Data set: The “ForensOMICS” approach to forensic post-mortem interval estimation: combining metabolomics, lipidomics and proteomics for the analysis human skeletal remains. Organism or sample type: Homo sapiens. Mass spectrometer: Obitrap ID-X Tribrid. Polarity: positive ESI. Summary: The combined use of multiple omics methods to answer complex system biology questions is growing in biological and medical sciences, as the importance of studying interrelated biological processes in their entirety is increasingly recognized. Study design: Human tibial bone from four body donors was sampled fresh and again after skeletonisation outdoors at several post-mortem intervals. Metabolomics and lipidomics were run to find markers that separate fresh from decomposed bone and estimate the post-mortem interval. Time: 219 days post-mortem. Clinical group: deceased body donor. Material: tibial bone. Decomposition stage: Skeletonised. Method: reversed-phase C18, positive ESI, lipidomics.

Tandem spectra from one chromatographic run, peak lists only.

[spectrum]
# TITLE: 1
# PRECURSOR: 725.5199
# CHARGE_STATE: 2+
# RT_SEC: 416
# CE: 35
| Mass | Abundance |
| ---: | ---: |
| 133.085 | 1.000 |
| 147.359 | 0.408 |
| 173.456 | 0.226 |
| 173.465 | 0.412 |
| 177.112 | 0.509 |
| 221.138 | 0.204 |
| 264.268 | 0.714 |
| 341.341 | 0.171 |
| 546.525 | 0.322 |
| 708.575 | 0.370 |

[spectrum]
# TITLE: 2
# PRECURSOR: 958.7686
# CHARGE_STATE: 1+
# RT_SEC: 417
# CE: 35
| Mass | Abundance |
| ---: | ---: |
| 101.999 | 0.011 |
| 108.129 | 0.014 |
| 120.000 | 0.013 |
| 161.132 | 0.017 |
| 217.164 | 0.018 |
| 231.931 | 0.018 |
| 311.049 | 0.022 |
| 638.620 | 0.023 |
| 958.769 | 1.000 |

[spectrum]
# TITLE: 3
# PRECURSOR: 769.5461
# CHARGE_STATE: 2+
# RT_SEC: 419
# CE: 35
| Mass | Abundance |
| ---: | ---: |
| 133.085 | 1.000 |
| 173.458 | 0.888 |
| 173.467 | 0.298 |
| 177.112 | 0.496 |
| 199.125 | 0.136 |
| 221.138 | 0.250 |
| 622.630 | 0.107 |
| 769.544 | 0.150 |
| 1092.665 | 0.162 |
| 1124.820 | 0.116 |

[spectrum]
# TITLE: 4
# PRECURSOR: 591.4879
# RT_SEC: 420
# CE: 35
| Mass | Abundance |
| ---: | ---: |
| 149.096 | 0.045 |
| 165.091 | 0.296 |
| 205.122 | 0.048 |
| 429.372 | 1.000 |

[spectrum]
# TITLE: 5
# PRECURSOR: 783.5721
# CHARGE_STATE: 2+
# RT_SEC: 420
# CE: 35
| Mass | Abundance |
| ---: | ---: |
| 170.084 | 0.136 |
| 173.455 | 0.627 |
| 173.465 | 1.000 |
| 439.342 | 0.158 |
| 492.383 | 0.145 |
| 521.867 | 0.150 |
| 603.287 | 0.137 |
| 783.564 | 0.302 |
| 1098.851 | 0.189 |
| 1262.610 | 0.157 |

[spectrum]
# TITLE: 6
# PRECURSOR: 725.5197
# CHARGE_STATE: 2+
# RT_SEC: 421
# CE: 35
| Mass | Abundance |
| ---: | ---: |
| 133.085 | 0.847 |
| 173.454 | 0.253 |
| 173.463 | 1.000 |
| 177.112 | 0.281 |
| 221.138 | 0.204 |
| 264.268 | 0.357 |
| 546.520 | 0.163 |
| 718.008 | 0.215 |
| 1038.779 | 0.136 |
| 1258.913 | 0.135 |

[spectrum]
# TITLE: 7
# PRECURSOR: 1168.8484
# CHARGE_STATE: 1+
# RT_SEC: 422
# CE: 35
| Mass | Abundance |
| ---: | ---: |
| 122.944 | 0.286 |
| 133.085 | 1.000 |
| 164.875 | 0.351 |
| 278.283 | 0.373 |
| 327.104 | 0.430 |
| 542.312 | 0.451 |
| 647.597 | 0.442 |
| 893.403 | 0.452 |
| 1106.845 | 0.497 |

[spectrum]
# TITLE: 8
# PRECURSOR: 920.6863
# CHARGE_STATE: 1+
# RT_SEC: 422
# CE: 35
| Mass | Abundance |
| ---: | ---: |
| 102.877 | 0.394 |
| 120.060 | 0.411 |
| 133.086 | 1.000 |
| 177.112 | 0.890 |
| 605.310 | 0.667 |
| 615.497 | 0.658 |
| 678.848 | 0.669 |
| 797.085 | 0.719 |
| 821.600 | 0.924 |
| 904.663 | 0.720 |

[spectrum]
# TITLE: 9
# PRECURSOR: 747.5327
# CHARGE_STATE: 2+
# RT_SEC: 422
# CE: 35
| Mass | Abundance |
| ---: | ---: |
| 133.085 | 0.771 |
| 173.458 | 1.000 |
| 177.112 | 0.569 |
| 184.073 | 0.121 |
| 221.138 | 0.181 |
| 632.436 | 0.093 |
| 730.536 | 0.205 |
| 739.016 | 0.121 |
| 1301.924 | 0.096 |
| 1474.433 | 0.099 |

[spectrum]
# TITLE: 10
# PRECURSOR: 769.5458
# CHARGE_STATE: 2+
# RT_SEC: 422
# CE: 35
| Mass | Abundance |
| ---: | ---: |
| 133.086 | 0.552 |
| 173.457 | 1.000 |
| 173.466 | 0.631 |
| 177.112 | 0.372 |
| 685.320 | 0.175 |
| 769.547 | 0.246 |
| 836.998 | 0.166 |
| 1150.671 | 0.174 |
| 1166.040 | 0.169 |
| 1455.740 | 0.172 |

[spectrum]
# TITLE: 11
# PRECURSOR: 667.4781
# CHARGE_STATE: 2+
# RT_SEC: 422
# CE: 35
| Mass | Abundance |
| ---: | ---: |
| 133.085 | 0.587 |
| 173.462 | 1.000 |
| 177.112 | 0.342 |
| 221.138 | 0.127 |
| 309.189 | 0.082 |
| 341.122 | 0.083 |
| 440.446 | 0.087 |
| 592.017 | 0.079 |
| 1036.833 | 0.085 |
| 1052.774 | 0.094 |

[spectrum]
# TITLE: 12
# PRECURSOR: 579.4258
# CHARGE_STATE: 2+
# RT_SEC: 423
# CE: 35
| Mass | Abundance |
| ---: | ---: |
| 133.085 | 1.000 |
| 147.343 | 0.206 |
| 147.354 | 0.352 |
| 147.363 | 0.353 |
| 173.459 | 0.909 |
| 177.112 | 0.409 |
| 221.138 | 0.231 |
| 313.309 | 0.173 |
| 591.356 | 0.176 |
| 827.389 | 0.174 |

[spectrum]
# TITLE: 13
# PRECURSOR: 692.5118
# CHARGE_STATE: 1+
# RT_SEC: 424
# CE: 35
| Mass | Abundance |
| ---: | ---: |
| 152.056 | 1.000 |
| 184.073 | 0.087 |
| 423.208 | 0.108 |
| 479.271 | 0.260 |
| 535.333 | 0.565 |
| 591.396 | 0.186 |
| 647.457 | 0.459 |
| 692.510 | 0.646 |

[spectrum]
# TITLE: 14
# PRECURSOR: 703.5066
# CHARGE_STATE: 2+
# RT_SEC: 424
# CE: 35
| Mass | Abundance |
| ---: | ---: |
| 133.085 | 0.047 |
| 173.458 | 0.165 |
| 184.073 | 0.087 |
| 563.502 | 0.064 |
| 564.505 | 1.000 |
| 705.517 | 0.081 |

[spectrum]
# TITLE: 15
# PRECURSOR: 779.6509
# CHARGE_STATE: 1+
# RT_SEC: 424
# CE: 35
| Mass | Abundance |
| ---: | ---: |
| 278.283 | 0.114 |
| 306.315 | 0.296 |
| 366.337 | 0.200 |
| 369.348 | 0.142 |
| 577.529 | 1.000 |
| 595.539 | 0.237 |
| 601.530 | 0.148 |
| 619.540 | 0.352 |
| 637.551 | 0.196 |
| 737.639 | 0.233 |

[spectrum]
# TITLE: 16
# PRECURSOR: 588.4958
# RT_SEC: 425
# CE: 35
| Mass | Abundance |
| ---: | ---: |
| 78.897 | 0.016 |
| 92.873 | 0.017 |
| 95.085 | 0.020 |
| 125.069 | 0.018 |
| 137.839 | 0.020 |
| 377.377 | 0.021 |
| 422.232 | 0.020 |
| 552.477 | 0.020 |
| 570.486 | 0.058 |
| 588.502 | 1.000 |

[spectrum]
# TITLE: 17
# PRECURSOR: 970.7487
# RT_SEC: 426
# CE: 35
| Mass | Abundance |
| ---: | ---: |
| 141.847 | 0.719 |
| 146.969 | 0.692 |
| 156.051 | 0.681 |
| 158.151 | 0.686 |
| 239.940 | 0.794 |
| 255.084 | 0.784 |
| 458.132 | 0.831 |
| 459.149 | 0.905 |
| 574.626 | 1.000 |

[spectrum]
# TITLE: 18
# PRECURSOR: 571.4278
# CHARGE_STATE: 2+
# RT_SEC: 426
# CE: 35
| Mass | Abundance |
| ---: | ---: |
| 133.085 | 0.983 |
| 134.089 | 0.241 |
| 173.463 | 1.000 |
| 177.112 | 0.442 |
| 221.138 | 0.160 |
| 373.233 | 0.259 |
| 555.437 | 0.450 |
| 573.360 | 0.276 |
| 573.439 | 0.219 |
| 573.533 | 0.162 |

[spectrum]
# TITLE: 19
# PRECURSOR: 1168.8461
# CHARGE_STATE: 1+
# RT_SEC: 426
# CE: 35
| Mass | Abundance |
| ---: | ---: |
| 133.086 | 1.000 |
| 177.112 | 0.832 |
| 204.138 | 0.561 |
| 294.772 | 0.524 |
| 319.127 | 0.603 |
| 394.703 | 0.512 |
| 498.026 | 0.521 |
| 680.929 | 0.647 |
| 681.949 | 0.639 |
| 1152.815 | 0.835 |

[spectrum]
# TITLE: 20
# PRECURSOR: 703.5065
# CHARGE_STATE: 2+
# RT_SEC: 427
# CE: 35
| Mass | Abundance |
| ---: | ---: |
| 173.464 | 0.057 |
| 563.502 | 0.061 |
| 564.505 | 1.000 |
| 705.477 | 0.043 |
| 705.604 | 0.043 |

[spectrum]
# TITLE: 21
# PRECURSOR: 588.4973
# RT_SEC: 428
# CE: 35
| Mass | Abundance |
| ---: | ---: |
| 81.070 | 0.015 |
| 95.085 | 0.022 |
| 221.137 | 0.014 |
| 233.090 | 0.013 |
| 257.776 | 0.014 |
| 341.692 | 0.014 |
| 369.344 | 0.013 |
| 374.405 | 0.013 |
| 570.486 | 0.037 |
| 588.501 | 1.000 |

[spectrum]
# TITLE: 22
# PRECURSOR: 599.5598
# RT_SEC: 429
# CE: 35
| Mass | Abundance |
| ---: | ---: |
| 83.085 | 0.417 |
| 89.059 | 0.527 |
| 97.101 | 1.000 |
| 103.039 | 0.330 |
| 111.117 | 0.727 |
| 133.086 | 0.869 |
| 177.112 | 0.373 |
| 254.882 | 0.360 |
| 268.062 | 0.347 |
| 309.280 | 0.347 |

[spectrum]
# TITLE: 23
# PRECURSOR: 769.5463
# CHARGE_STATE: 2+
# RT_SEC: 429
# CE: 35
| Mass | Abundance |
| ---: | ---: |
| 133.085 | 1.000 |
| 173.455 | 0.170 |
| 173.465 | 0.348 |
| 177.112 | 0.506 |
| 184.073 | 0.175 |
| 221.138 | 0.330 |
| 341.342 | 0.151 |
| 397.242 | 0.118 |
| 769.540 | 0.136 |
| 1004.618 | 0.118 |

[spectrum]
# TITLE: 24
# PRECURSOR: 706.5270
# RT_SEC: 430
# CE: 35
| Mass | Abundance |
| ---: | ---: |
| 149.046 | 0.067 |
| 166.073 | 1.000 |
| 180.088 | 0.065 |
| 184.074 | 0.264 |
| 282.281 | 0.909 |
| 565.514 | 0.240 |
| 706.531 | 0.858 |

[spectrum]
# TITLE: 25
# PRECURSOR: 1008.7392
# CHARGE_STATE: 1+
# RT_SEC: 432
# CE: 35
| Mass | Abundance |
| ---: | ---: |
| 133.085 | 1.000 |
| 405.695 | 0.710 |
| 451.791 | 0.828 |
| 473.184 | 0.774 |
| 511.177 | 0.764 |
| 527.709 | 0.813 |
| 583.475 | 0.881 |
| 640.978 | 0.791 |
| 840.173 | 0.821 |
| 920.034 | 0.699 |

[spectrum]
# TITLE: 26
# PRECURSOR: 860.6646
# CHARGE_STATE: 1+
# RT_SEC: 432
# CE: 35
| Mass | Abundance |
| ---: | ---: |
| 133.086 | 0.382 |
| 177.112 | 0.182 |
| 184.073 | 1.000 |
| 296.065 | 0.102 |
| 407.408 | 0.087 |
| 499.682 | 0.088 |
| 643.851 | 0.100 |
| 754.203 | 0.096 |
| 814.326 | 0.093 |
| 844.638 | 0.242 |

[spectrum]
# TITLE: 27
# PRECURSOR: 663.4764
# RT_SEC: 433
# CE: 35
| Mass | Abundance |
| ---: | ---: |
| 136.061 | 1.000 |
| 137.059 | 0.057 |
| 137.065 | 0.141 |
| 237.091 | 0.083 |
| 327.078 | 0.053 |
| 383.141 | 0.076 |
| 439.203 | 0.085 |
| 495.266 | 0.148 |
| 551.328 | 0.091 |
| 607.390 | 0.116 |

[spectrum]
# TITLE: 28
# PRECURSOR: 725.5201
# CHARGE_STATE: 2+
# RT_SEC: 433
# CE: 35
| Mass | Abundance |
| ---: | ---: |
| 133.085 | 1.000 |
| 173.461 | 0.927 |
| 177.112 | 0.551 |
| 221.138 | 0.256 |
| 236.149 | 0.618 |
| 455.357 | 0.207 |
| 472.363 | 0.305 |
| 473.366 | 0.534 |
| 489.397 | 0.213 |
| 725.529 | 0.200 |

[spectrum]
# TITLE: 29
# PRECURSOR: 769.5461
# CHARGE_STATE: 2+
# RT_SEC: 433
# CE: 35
| Mass | Abundance |
| ---: | ---: |
| 133.086 | 1.000 |
| 173.463 | 0.632 |
| 177.112 | 0.478 |
| 221.138 | 0.234 |
| 341.341 | 0.141 |
| 353.217 | 0.156 |
| 385.368 | 0.163 |
| 761.030 | 0.129 |
| 761.528 | 0.152 |
| 769.541 | 0.118 |

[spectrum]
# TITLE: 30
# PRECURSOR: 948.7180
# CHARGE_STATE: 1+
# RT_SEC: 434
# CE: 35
| Mass | Abundance |
| ---: | ---: |
| 133.086 | 1.000 |
| 177.112 | 0.866 |
| 245.994 | 0.578 |
| 362.267 | 0.695 |
| 449.148 | 0.614 |
| 449.740 | 0.577 |
| 540.467 | 0.544 |
| 561.040 | 0.570 |
| 606.889 | 0.573 |
| 932.692 | 0.958 |
